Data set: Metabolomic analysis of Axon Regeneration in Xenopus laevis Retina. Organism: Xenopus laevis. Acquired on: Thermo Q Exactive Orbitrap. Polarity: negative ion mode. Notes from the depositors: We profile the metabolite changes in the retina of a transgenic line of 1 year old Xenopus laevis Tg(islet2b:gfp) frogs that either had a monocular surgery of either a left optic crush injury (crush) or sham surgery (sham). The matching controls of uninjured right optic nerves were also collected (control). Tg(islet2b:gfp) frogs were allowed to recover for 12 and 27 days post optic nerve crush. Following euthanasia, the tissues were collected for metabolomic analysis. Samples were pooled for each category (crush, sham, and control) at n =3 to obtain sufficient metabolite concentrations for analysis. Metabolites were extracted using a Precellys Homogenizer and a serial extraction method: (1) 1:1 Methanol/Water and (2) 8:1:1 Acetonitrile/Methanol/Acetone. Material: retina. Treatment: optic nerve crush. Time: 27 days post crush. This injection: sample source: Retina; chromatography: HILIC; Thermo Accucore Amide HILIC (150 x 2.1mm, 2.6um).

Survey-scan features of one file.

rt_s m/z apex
13 139.8960 3.2e4
13 87.7160 3.1e4
13 144.8927 2.7e4
13 789.4376 2.6e4
13 176.8166 2.6e4
13 146.8909 2.4e4
13 187.8936 2.4e4
13 121.9120 2.4e4
13 318.0873 2.3e4
13 181.8601 2.1e4
13 235.9259 1.9e4
13 82.9528 1.8e4
13 200.8713 1.8e4
13 180.8769 1.7e4
13 165.9021 1.7e4
13 100.9038 1.6e4
13 152.9246 1.6e4
13 87.7173 1.6e4
13 159.9935 1.6e4
13 265.1480 1.4e4
13 210.8835 1.4e4
13 789.4530 1.3e4
14 186.1030 2.1e5
14 82.9706 1.4e5
14 173.0843 8.9e4
14 193.8149 5.7e4
14 172.0831 5.6e4
14 87.7111 2.0e4
14 87.7118 1.3e4
14 789.4211 1.1e4
15 87.7134 2.4e4
15 87.7142 2.2e4
15 208.9874 1.6e4
17 82.9706 1.7e5
18 128.9319 1.5e4
19 144.9908 7.5e4
21 105.9592 9.3e4
21 344.9791 7.3e4
21 138.8590 5.4e4
21 228.9938 3.5e4
21 135.9698 3.1e4
21 312.9731 2.8e4
21 595.3258 2.2e4
21 362.9700 1.9e4
21 209.0038 1.4e4
21 241.7577 1.1e4
21 263.1151 9.7e3
22 193.8150 2.0e5
22 207.8363 1.8e5
22 157.8703 1.7e5
22 421.2269 1.7e5
22 92.0058 1.6e5
22 205.8392 1.6e5
22 386.0748 1.6e5
22 173.0843 1.6e5
22 164.8353 1.5e5
22 345.1835 1.4e5
22 257.8192 1.4e5
22 255.8221 1.3e5
22 231.0708 1.1e5
22 159.8685 1.1e5
22 164.0040 1.1e5
22 148.0064 1.1e5
22 180.9724 1.0e5
22 190.9999 7.8e4
22 305.9634 7.6e4
22 128.9585 7.4e4
22 232.1089 7.0e4
22 260.1406 6.9e4
22 248.9605 6.4e4
22 307.9607 6.3e4
22 209.8333 6.3e4
22 246.1248 6.0e4
22 328.1281 5.2e4
22 336.0780 5.2e4
22 298.9431 5.1e4
22 256.0494 4.5e4
22 250.1116 4.5e4
22 259.8163 4.5e4
22 300.0967 4.0e4
22 222.0800 3.9e4
22 206.0124 3.8e4
22 433.2360 3.6e4
22 203.7986 3.6e4
22 158.8456 3.5e4
22 219.0904 3.3e4
22 418.0811 3.2e4
22 102.9556 3.0e4
22 178.8147 2.8e4
22 224.8032 2.8e4
22 264.1354 2.7e4
22 277.1307 2.5e4
22 439.6843 2.4e4
22 314.1124 2.4e4
22 441.6817 2.4e4
22 419.2204 2.3e4
22 190.0035 2.3e4
22 325.1845 2.2e4
22 309.9584 2.1e4
22 121.0032 2.0e4
22 311.1688 1.9e4
22 318.0872 1.7e4
22 432.0966 1.7e4
22 252.1087 1.7e4
22 238.0929 1.7e4
22 115.0025 1.7e4
22 182.9879 1.7e4
22 258.0467 1.5e4
22 117.0195 1.4e4
22 789.3674 1.4e4
22 117.0182 1.4e4
22 231.9315 1.3e4
22 243.7552 1.2e4
22 405.2048 1.2e4
22 224.0771 1.1e4
22 484.2641 1.1e4
22 135.0748 1.0e4
22 223.0021 9.5e3
22 126.9039 9.0e3
23 126.9348 1.9e4
23 789.3860 1.9e4
23 423.2072 1.5e4
23 131.0352 1.4e4
23 339.2001 1.2e4
23 167.9003 9.8e3
24 193.8150 1.8e5
24 173.0844 1.3e5
24 594.3224 6.1e4
24 180.8779 6.0e4
24 118.0035 4.7e4
24 236.0958 3.6e4
24 218.8168 3.4e4
24 172.0937 2.1e4
24 209.0613 1.9e4
24 498.2800 1.3e4
24 518.0746 1.3e4
24 443.6784 1.1e4
24 87.7078 1.1e4
24 130.9915 1.1e4
24 231.8181 9.9e3
24 100.9036 9.8e3
24 512.2953 9.2e3
25 168.9886 1.1e5
25 114.9887 1.7e4
30 186.1031 1.2e5
31 381.1603 1.5e5
31 164.0040 8.6e4
31 255.8222 6.6e4
31 231.0708 6.4e4
31 257.8193 6.0e4
31 172.0834 5.0e4
31 105.9592 4.9e4
31 196.8108 4.3e4
31 169.8328 3.7e4
31 215.1379 3.4e4
31 232.1090 3.0e4
31 346.1869 2.0e4
31 171.8313 1.9e4
31 116.9274 1.6e4
31 314.1125 1.5e4
31 174.0877 1.4e4
31 197.8123 1.3e4
31 92.9268 1.2e4
31 169.8344 9.3e3
34 167.8359 4.8e4
34 137.0081 3.3e4
34 156.0558 2.1e4
34 129.9747 1.9e4
34 119.9459 1.2e4
36 166.8324 1.9e4
37 136.8610 1.7e5
37 164.8353 1.5e5
37 187.8604 1.4e5
37 138.8591 1.2e5
37 189.8575 8.8e4
37 180.8990 7.4e4
37 170.8701 6.7e4
37 305.9634 6.2e4
37 93.0067 5.2e4
37 107.9927 4.7e4
37 128.9585 4.2e4
37 172.8671 3.8e4
37 118.0135 3.1e4
37 158.8459 3.0e4
37 182.8961 2.8e4
37 144.8939 2.3e4
37 178.8148 2.3e4
37 102.9556 2.3e4
37 176.8167 2.1e4
37 309.9585 1.9e4
37 186.0013 1.9e4
37 144.8927 1.5e4
37 152.9245 1.4e4
37 214.8796 1.4e4
37 188.9325 1.3e4
37 191.8545 1.3e4
37 179.9021 1.2e4
37 126.8800 1.1e4
37 127.8962 1.1e4
37 185.8651 9.5e3
38 190.9279 1.7e5
38 123.9010 9.3e4
38 227.7936 9.0e4
38 180.9724 7.5e4
38 312.7314 7.4e4
38 314.7291 5.0e4
38 248.9605 4.8e4
38 146.9377 4.0e4
38 310.7335 3.9e4
38 125.8992 3.3e4
38 230.7661 2.8e4
38 232.7635 2.7e4
38 316.9481 2.3e4
38 244.8067 2.3e4
38 125.8980 2.1e4
38 246.8050 2.0e4
38 316.7267 2.0e4
38 258.9160 1.6e4
38 98.9056 1.6e4
38 234.7613 1.5e4
38 384.9357 1.4e4
38 229.7908 1.4e4
38 264.9347 1.3e4
38 196.9465 1.2e4
38 231.9315 1.0e4
38 248.8871 9.4e3
38 326.8302 9.4e3
41 160.8684 9.3e3
46 314.7291 3.8e4
46 68.9943 3.0e4
46 158.8700 2.7e4
46 160.8668 1.4e4
46 233.8273 1.2e4
46 231.8291 1.0e4
47 123.9010 9.3e4
47 139.0009 9.1e4
47 227.7936 6.8e4
47 180.8989 4.2e4
47 125.8992 4.2e4
47 244.8067 2.9e4
47 125.8980 2.8e4
47 246.8050 2.7e4
47 179.8618 1.6e4
47 136.9089 1.3e4
47 98.9056 1.3e4
47 146.8910 9.5e3
48 138.8592 2.2e5
48 178.8798 8.0e4
48 105.9593 4.9e4
48 93.0067 3.9e4
48 107.9927 3.2e4
48 309.9586 2.9e4
48 189.9310 2.3e4
48 179.8631 1.1e4
48 146.9074 9.3e3
49 164.8354 2.4e5
49 187.8605 2.0e5
49 190.9279 1.8e5
49 159.8687 1.4e5
49 172.0837 1.3e5
49 172.0911 1.1e5
49 189.8576 1.1e5
49 305.9635 9.3e4
49 164.0041 8.5e4
49 142.8957 6.8e4
49 138.0046 5.1e4
49 158.8460 5.0e4
49 176.8167 4.6e4
49 135.9700 4.5e4
49 178.8149 4.4e4
49 146.9377 3.7e4
49 235.9260 3.7e4
49 194.9881 3.6e4
49 144.8939 3.0e4
49 228.9939 2.9e4
49 198.8079 2.8e4
49 264.1356 2.7e4
49 172.1111 2.5e4
49 121.9121 2.4e4
49 172.1474 2.2e4
49 166.8325 2.2e4
49 144.8927 2.1e4
49 126.9348 2.1e4
49 172.0814 1.9e4
49 191.8546 1.9e4
49 165.9023 1.8e4
49 161.8416 1.8e4
49 128.9320 1.7e4
49 185.8653 1.4e4
49 117.0182 1.4e4
49 135.0749 1.3e4
49 214.8795 1.3e4
49 127.8963 1.3e4
49 180.8117 1.1e4
49 100.9038 1.1e4
49 180.8129 1.1e4
49 156.8728 1.0e4
49 158.0716 9.4e3
49 161.8645 8.8e3
50 144.9909 6.9e4
50 91.0044 2.9e4
50 112.9823 1.9e4
50 112.9869 1.4e4
51 134.8654 2.4e5
51 107.9927 3.7e4
51 294.9824 2.9e4
51 362.9699 1.3e4
51 208.9875 9.1e3
52 190.9279 5.9e4
52 105.9592 4.8e4
52 189.8576 4.2e4
52 439.6846 2.0e4
52 172.0278 2.0e4
52 172.0781 1.4e4
52 172.0957 1.3e4
53 139.0010 2.0e5
53 178.8798 8.3e4
54 180.9724 4.8e4
54 172.0923 4.8e4
54 248.9606 4.0e4
54 172.0933 2.2e4
54 405.2049 1.5e4
54 287.0783 1.4e4
54 196.9465 9.6e3
54 200.8713 9.2e3
55 391.1894 2.2e5
55 136.8610 1.9e5
55 381.1605 1.6e5
55 157.8704 1.3e5
55 193.8151 1.3e5
55 172.0834 1.3e5
55 421.2270 1.2e5
55 345.1837 1.2e5
55 164.0040 1.1e5
55 257.8194 9.8e4
55 255.8222 8.8e4
55 191.0000 7.4e4
55 156.0559 6.6e4
55 232.1090 6.6e4
55 260.1407 6.3e4
55 137.0082 6.3e4
55 198.8079 6.1e4
55 68.9944 5.7e4
55 231.0709 5.6e4
55 246.1249 5.2e4
55 135.9700 4.0e4
55 259.8165 3.1e4
55 200.8050 2.9e4
55 178.8148 2.7e4
55 433.2362 2.6e4
55 418.0813 2.6e4
55 256.0496 2.5e4
55 219.0905 2.3e4
55 102.9557 2.2e4
55 316.9482 1.8e4
55 441.6815 1.6e4
55 129.9748 1.6e4
55 182.9879 1.6e4
55 321.1029 1.6e4
55 325.1846 1.4e4
55 368.0841 1.4e4
55 238.0930 1.3e4
55 311.1689 1.3e4
55 352.0729 1.3e4
55 423.2075 1.2e4
55 308.1716 1.2e4
55 277.1308 1.1e4
55 104.9527 1.0e4
55 265.1481 1.0e4
55 264.9347 9.6e3
55 119.9459 9.5e3
55 443.6786 9.1e3
55 223.0022 8.8e3
56 298.9432 3.6e4
56 339.2002 1.1e4
56 202.8021 9.8e3
56 518.0746 8.9e3
57 244.9854 1.5e5
57 162.9816 1.2e5
57 168.9886 7.4e4
57 344.9792 5.8e4
57 194.9881 5.5e4
57 594.3225 5.1e4
57 258.9848 4.5e4
57 262.9761 2.9e4
57 259.0012 2.7e4
57 180.9887 1.3e4
62 173.0845 2.5e5
62 257.8195 2.2e5
62 345.1838 2.2e5
62 255.8224 2.0e5
62 159.8687 1.6e5
62 386.0750 1.6e5
62 138.8593 1.5e5
62 231.0710 1.5e5
62 148.0066 1.5e5
62 178.8798 1.4e5
62 205.8394 1.4e5
62 105.9593 1.3e5
62 207.8365 1.3e5
